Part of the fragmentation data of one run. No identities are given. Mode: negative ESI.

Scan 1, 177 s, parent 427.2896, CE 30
strong (>30%): 116.072 142.978 383.307 427.291
medium (5-30%): 130.089 193.980 195.979 197.972

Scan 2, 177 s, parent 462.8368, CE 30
strong (>30%): 140.010 196.035
medium (5-30%): 78.960 142.974 193.976 197.043 265.254 266.259 401.247 402.248 427.294
weak (<5%): 141.017 195.975 197.973

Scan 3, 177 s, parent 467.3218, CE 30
strong (>30%): 464.320 467.326
medium (5-30%): 196.036 267.272 429.294
weak (<5%): 464.351

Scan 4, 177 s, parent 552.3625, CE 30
strong (>30%): 283.260 502.372
medium (5-30%): 218.103 277.216 502.290
weak (<5%): 327.232

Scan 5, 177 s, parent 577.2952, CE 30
strong (>30%): 577.301
medium (5-30%): 267.072 327.225
weak (<5%): 59.015 75.010 85.029 113.025 175.024 241.134 249.063 257.229 283.244 284.275 301.214 302.216 517.265 527.300 539.246 539.274 541.224 541.248 559.289

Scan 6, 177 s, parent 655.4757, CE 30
strong (>30%): 655.481
weak (<5%): 92.927 140.010 577.290 653.386

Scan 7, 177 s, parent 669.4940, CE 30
strong (>30%): 669.497
weak (<5%): 637.343 655.481

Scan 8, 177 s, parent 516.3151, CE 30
strong (>30%): 464.306 466.329

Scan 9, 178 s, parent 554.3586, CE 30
strong (>30%): 283.261 502.369
medium (5-30%): 255.230 277.214 279.233 464.318 480.307 502.283 504.308 504.350 504.370
weak (<5%): 218.109 285.261 504.395

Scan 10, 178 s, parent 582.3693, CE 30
strong (>30%): 156.065 283.256 305.246 307.261 508.321 508.349 522.256 532.337
medium (5-30%): 124.041 129.014 173.005 206.997 218.098 283.269 307.276 408.132 464.314 524.270 530.308 530.333 555.273
weak (<5%): 44.013

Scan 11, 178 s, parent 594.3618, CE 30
strong (>30%): 301.215 520.329
medium (5-30%): 218.104 257.227 556.253 558.261
weak (<5%): 299.985 558.214

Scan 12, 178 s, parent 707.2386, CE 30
strong (>30%): 156.065 627.282
medium (5-30%): 144.870 281.113 671.486 671.513
weak (<5%): 226.069

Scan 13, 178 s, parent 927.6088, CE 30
strong (>30%): 462.305 464.313 927.595

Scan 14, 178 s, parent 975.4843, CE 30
strong (>30%): 975.478
medium (5-30%): 939.507
weak (<5%): 464.317 636.431

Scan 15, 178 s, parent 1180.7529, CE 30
strong (>30%): 1180.762
medium (5-30%): 1144.814
weak (<5%): 657.500 939.552 975.501 1092.578 1144.773

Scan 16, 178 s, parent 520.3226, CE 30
strong (>30%): 301.217 462.291
medium (5-30%): 218.100 218.113 236.114 251.204 257.224 301.196 401.243 462.309 468.325
weak (<5%): 140.008 257.241 303.234

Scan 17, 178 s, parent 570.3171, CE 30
strong (>30%): 301.217 520.326
medium (5-30%): 218.104 257.224

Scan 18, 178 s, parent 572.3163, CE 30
strong (>30%): 301.217 520.327
medium (5-30%): 218.100 257.226 303.226 522.340
weak (<5%): 536.218

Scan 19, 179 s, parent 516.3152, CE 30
strong (>30%): 464.311 466.329

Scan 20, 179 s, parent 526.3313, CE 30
strong (>30%): 255.232 474.342
medium (5-30%): 218.102 256.237 257.232 301.216 464.311 466.315 466.347 476.348

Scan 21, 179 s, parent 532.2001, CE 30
strong (>30%): 255.234 282.253 480.309 494.229 496.225
medium (5-30%): 113.022 249.061 267.071 268.074 281.248 482.311 514.314
weak (<5%): 250.061

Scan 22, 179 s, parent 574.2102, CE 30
strong (>30%): 538.235
medium (5-30%): 522.349 530.302 536.237
weak (<5%): 513.160 522.389 574.209

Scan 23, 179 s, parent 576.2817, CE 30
strong (>30%): 301.219 526.296 538.230 540.235
medium (5-30%): 213.933 215.924 257.227 277.202 515.152 515.171

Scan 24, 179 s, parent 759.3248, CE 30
strong (>30%): 759.332
weak (<5%): 756.914

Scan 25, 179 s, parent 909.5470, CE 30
strong (>30%): 909.549

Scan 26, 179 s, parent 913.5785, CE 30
strong (>30%): 913.584

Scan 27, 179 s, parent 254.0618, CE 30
strong (>30%): 124.010 151.997 199.965
medium (5-30%): 66.002

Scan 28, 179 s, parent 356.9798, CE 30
strong (>30%): 108.919 140.979 142.971 144.966 258.911 302.923
medium (5-30%): 87.971

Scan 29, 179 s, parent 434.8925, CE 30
strong (>30%): 362.897
medium (5-30%): 137.036 140.975 318.866

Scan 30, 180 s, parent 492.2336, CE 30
strong (>30%): 120.043 156.104 210.078 210.148 233.164 250.977
medium (5-30%): 112.041 164.030 196.038 250.145 254.142 277.147 277.167 492.235

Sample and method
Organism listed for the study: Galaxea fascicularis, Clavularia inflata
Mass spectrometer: ABI Sciex 6600 TripleTOF
Sample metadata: method: HILIC, negative mode; material: whole coral holobiont; treatment: heat stress (33 °C); time: 72 h; chromatography: HILIC; ACQUITY UPLC BEH Amide (100 x 2.1mm,1.7um)
Title: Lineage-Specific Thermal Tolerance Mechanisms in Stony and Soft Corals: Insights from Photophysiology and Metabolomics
